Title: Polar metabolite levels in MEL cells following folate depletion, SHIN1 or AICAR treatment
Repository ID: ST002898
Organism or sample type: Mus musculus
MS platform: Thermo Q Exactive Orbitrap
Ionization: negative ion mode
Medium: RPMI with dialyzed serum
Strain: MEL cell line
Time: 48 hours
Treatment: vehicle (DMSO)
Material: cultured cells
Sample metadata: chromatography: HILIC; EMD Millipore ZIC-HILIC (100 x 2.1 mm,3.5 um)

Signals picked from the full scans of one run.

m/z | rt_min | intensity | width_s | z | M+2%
157.011 | 11.04 | 8.7e5 | 48 | - | -
86.001 | 11.04 | 6.0e5 | 16 | - | -
135.412 | 11.04 | 2.4e5 | 16 | - | -
423.046 | 11.08 | 8.5e5 | 32 | - | -
285.049 | 11.08 | 7.2e5 | 14 | - | -
279.052 | 11.08 | 6.5e5 | 41 | - | -
145.014 | 11.08 | 6.1e5 | 32 | - | -
307.047 | 11.08 | 5.0e5 | 18 | - | -
71.014 | 11.08 | 4.0e5 | 46 | - | -
207.094 | 11.08 | 2.7e5 | 11 | - | -
374.036 | 11.12 | 8.0e5 | 16 | - | -
437.005 | 11.12 | 7.6e5 | 14 | 1 | -
228.984 | 11.12 | 6.5e5 | 20 | - | -
135.048 | 11.12 | 5.3e5 | 11 | - | -
74.001 | 11.12 | 3.5e5 | 14 | - | -
751.961 | 11.12 | 3.3e5 | 11 | - | -
105.757 | 11.12 | 2.8e5 | 34 | - | -
96.977 | 11.12 | 2.3e5 | 96 | - | -
516.973 | 11.14 | 6.8e5 | 10 | 2 | -
134.989 | 11.15 | 9.1e5 | 11 | - | -
135.073 | 11.15 | 8.5e5 | 9 | - | -
135.038 | 11.15 | 8.1e5 | 11 | - | -
244.961 | 11.15 | 6.0e5 | 16 | - | -
282.019 | 11.15 | 5.9e5 | 11 | - | -
135.040 | 11.15 | 5.8e5 | 16 | - | -
392.903 | 11.15 | 4.4e5 | 9 | - | -
423.060 | 11.15 | 3.7e5 | 30 | - | -
137.036 | 11.15 | 3.7e5 | 18 | - | -
262.972 | 11.15 | 3.4e5 | 11 | - | -
545.967 | 11.15 | 2.8e5 | 11 | - | -
417.041 | 11.15 | 2.6e5 | 20 | - | -
422.055 | 11.15 | 2.4e5 | 14 | - | -
135.016 | 11.15 | 2.2e5 | 11 | - | -
500.999 | 11.15 | 1.2e5 | 7 | - | -
402.994 | 11.19 | 6.3e5 | 11 | - | -
457.994 | 11.19 | 5.5e5 | 23 | - | -
74.024 | 11.19 | 3.7e5 | 14 | - | -
391.031 | 11.19 | 3.1e5 | 11 | - | -
114.019 | 11.19 | 2.7e5 | 23 | - | -
135.013 | 11.19 | 2.6e5 | 16 | - | -
713.505 | 11.19 | 1.4e5 | 21 | - | -
132.030 | 11.23 | 9.0e5 | 14 | - | -
289.115 | 11.23 | 5.4e5 | 14 | - | -
364.082 | 11.23 | 3.5e5 | 14 | - | -
135.045 | 11.23 | 3.3e5 | 11 | - | -
338.072 | 11.23 | 3.2e5 | 9 | - | -
422.975 | 11.23 | 2.0e5 | 18 | - | -
189.051 | 11.23 | 1.7e5 | 11 | - | -
255.232 | 11.23 | 1.5e5 | 122 | - | -
194.996 | 11.23 | 1.4e5 | 16 | - | -
103.051 | 11.27 | 4.2e5 | 11 | - | -
175.036 | 11.27 | 4.0e5 | 9 | - | -
421.996 | 11.27 | 2.6e5 | 14 | - | -
112.040 | 11.27 | 9.2e4 | 21 | - | -
319.043 | 11.31 | 2.6e5 | 11 | - | -
306.046 | 11.31 | 2.0e5 | 11 | - | -
507.103 | 11.31 | 1.4e5 | 14 | 1 | -
142.051 | 11.31 | 1.3e5 | 34 | - | -
422.998 | 11.34 | 8.2e5 | 21 | - | -
350.041 | 11.34 | 6.8e5 | 34 | - | -
467.044 | 11.34 | 3.3e5 | 14 | - | -
742.070 | 11.34 | 3.1e5 | 11 | - | -
306.076 | 11.34 | 2.4e5 | 16 | - | -
309.506 | 11.34 | 2.0e5 | 11 | - | -
334.041 | 11.34 | 1.8e5 | 16 | - | -
154.998 | 11.34 | 1.5e5 | 18 | - | -
310.988 | 11.38 | 4.5e5 | 41 | - | -
426.031 | 11.38 | 4.1e5 | 21 | - | -
189.004 | 11.38 | 1.0e5 | 37 | - | -
244.970 | 11.38 | 1.0e5 | 25 | - | -
135.072 | 11.42 | 4.1e5 | 14 | - | -
373.100 | 11.42 | 3.4e5 | 11 | - | -
113.024 | 11.42 | 3.3e5 | 41 | - | -
422.056 | 11.42 | 2.7e5 | 9 | - | -
349.054 | 11.42 | 2.2e5 | 18 | - | -
135.043 | 11.42 | 1.8e5 | 11 | - | -
429.087 | 11.42 | 1.5e5 | 9 | - | -
400.993 | 11.42 | 1.4e5 | 11 | - | -
309.992 | 11.42 | 1.3e5 | 25 | - | -
655.085 | 11.42 | 1.1e5 | 11 | - | -
91.720 | 11.42 | 6.1e4 | 11 | - | -
352.041 | 11.46 | 2.4e5 | 41 | - | -
243.014 | 11.46 | 2.3e5 | 14 | - | -
130.051 | 11.46 | 1.0e5 | 190 | - | -
206.030 | 11.50 | 1.9e5 | 14 | - | -
365.033 | 11.50 | 1.7e5 | 30 | - | -
207.004 | 11.50 | 1.5e5 | 9 | - | -
135.040 | 11.50 | 1.2e5 | 18 | - | -
99.009 | 11.54 | 6.2e5 | 118 | - | -
245.993 | 11.54 | 4.3e5 | 11 | - | -
170.009 | 11.54 | 3.6e5 | 14 | - | -
217.994 | 11.54 | 1.9e5 | 14 | - | -
146.009 | 11.54 | 1.5e5 | 11 | - | -
280.960 | 11.54 | 1.4e5 | 9 | - | -
446.954 | 11.54 | 1.3e5 | 11 | - | -
371.538 | 11.54 | 1.2e5 | 11 | - | -
291.016 | 11.54 | 1.1e5 | 11 | - | -
349.021 | 11.54 | 8.5e4 | 18 | - | -
219.031 | 11.54 | 8.0e4 | 16 | - | -
277.018 | 11.54 | 7.2e4 | 11 | - | -
